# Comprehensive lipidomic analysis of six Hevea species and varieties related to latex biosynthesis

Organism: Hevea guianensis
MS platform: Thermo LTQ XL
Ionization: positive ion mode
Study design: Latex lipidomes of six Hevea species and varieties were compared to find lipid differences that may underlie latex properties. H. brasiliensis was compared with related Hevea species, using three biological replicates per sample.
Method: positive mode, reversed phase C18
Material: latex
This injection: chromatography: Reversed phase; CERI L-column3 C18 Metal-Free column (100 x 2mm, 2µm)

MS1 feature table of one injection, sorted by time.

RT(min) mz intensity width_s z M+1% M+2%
13.68 313.3 2.6e3 12 - - -
13.70 883.3 3.3e3 18 - - -
13.71 946.7 2.3e3 13 - - -
13.74 971.6 3.4e3 6 - - -
13.74 519.2 3.3e3 14 - - -
13.77 299.1 5.4e3 125 - - -
13.77 700.5 2.6e3 14 - - -
13.77 677.5 2.6e3 10 - - -
13.81 331.2 2.9e3 22 - - -
13.81 792.2 2.6e3 18 - - -
13.82 745.3 3.4e3 13 - - -
13.83 698.2 4.9e3 45 - - -
13.83 281.1 4.0e3 164 - - -
13.91 235.2 3.1e3 20 - - -
13.95 1258.6 5.3e3 27 - - -
13.95 263.2 4.9e3 15 - - -
13.99 547.5 4.0e3 19 - - -
13.99 902.7 2.8e3 12 - - -
14.02 532.4 2.1e3 15 - - -
14.06 638.4 4.3e3 12 - - -
14.09 595.2 5.3e3 95 - - -
14.09 281.1 3.5e3 27 - - -
14.09 1004.8 2.9e3 16 - - -
14.10 1002.7 3.6e3 10 - - -
14.14 858.7 3.0e3 9 - - -
14.16 639.2 2.6e3 11 - - -
14.16 792.2 2.5e3 16 - - -
14.18 807.2 2.4e3 26 - - -
14.21 960.8 2.5e3 9 - - -
14.32 204.1 3.7e3 23 - - -
14.37 532.4 3.3e3 30 - - -
14.37 211.7 1.5e3 21 - - -
14.44 656.4 5.1e3 13 - - -
14.44 277.3 5.1e3 12 - - -
14.44 1011.6 3.4e3 14 - - -
14.44 487.3 2.8e3 43 - - -
14.44 235.2 2.8e3 13 - - -
14.44 249.1 2.1e3 19 - - -
14.51 349.2 1.9e3 17 - - -
14.56 1016.7 3.6e3 19 - - -
14.56 1260.6 2.3e3 27 - - -
14.63 221.1 3.1e3 34 - - -
14.63 416.0 2.0e3 9 - - -
14.64 639.2 2.9e3 13 - - -
14.67 612.5 3.8e3 5 - - -
14.68 1259.6 4.8e3 86 - - -
14.69 341.1 4.9e3 5 - - -
14.72 554.4 4.9e3 6 - - -
14.72 340.3 3.5e3 10 - - -
14.72 401.1 3.1e3 101 - - -
14.77 504.0 1.8e3 12 - - -
14.84 441.3 3.2e3 26 - - -
15.03 738.2 2.8e3 26 - - -
15.03 349.2 1.9e3 22 - - -
15.06 1146.6 2.9e3 106 - - -
15.10 313.3 3.2e3 65 - - -
15.12 209.1 4.4e3 56 - - -
15.13 315.3 3.6e3 9 - - -
15.14 519.2 3.3e3 85 - - -
15.14 231.2 2.4e3 63 - - -
15.21 219.2 4.0e3 83 - - -
15.28 509.3 4.6e3 18 - - -
15.28 203.1 3.5e3 17 - - -
15.28 225.0 2.9e3 100 - - -
15.28 221.0 2.8e3 27 - - -
15.28 331.2 2.0e3 16 - - -
15.35 223.1 5.1e3 42 - - -
15.51 299.1 4.8e3 39 - - -
15.51 532.4 3.6e3 54 - - -
15.51 313.3 2.8e3 26 - - -
15.55 219.2 5.3e3 23 - - -
15.55 888.5 3.5e3 10 - - -
15.55 883.3 3.3e3 61 - - -
15.55 851.6 2.8e3 9 - - -
15.55 639.2 2.7e3 40 - - -
15.55 808.2 2.5e3 13 - - -
15.56 647.4 5.3e3 8 - - -
15.56 871.5 4.4e3 12 - - -
15.56 710.5 3.3e3 10 - - -
15.63 519.4 5.4e3 10 - - -
15.71 767.3 2.9e3 21 - - -
15.76 1003.3 3.3e3 29 - - -
15.86 696.5 3.7e3 10 - - -
15.89 519.2 3.6e3 79 - - -
15.89 283.3 3.2e3 17 - - -
15.89 231.2 2.3e3 9 - - -
15.91 299.1 5.3e3 8 - - -
15.91 349.2 3.0e3 18 - - -
15.95 1011.5 5.3e3 128 - - -
15.95 790.4 3.7e3 169 - - -
15.95 225.0 2.8e3 35 - - -
15.95 372.1 2.7e3 19 - - -
15.97 497.2 4.6e3 17 - - -
15.97 745.3 3.9e3 132 - - -
16.00 519.2 2.9e3 14 - - -
16.03 327.2 4.8e3 10 - - -
16.03 1012.5 2.4e3 12 - - -
16.06 737.2 4.7e3 239 - - -
16.06 203.1 2.1e3 12 - - -
16.11 429.1 5.1e3 18 - - -
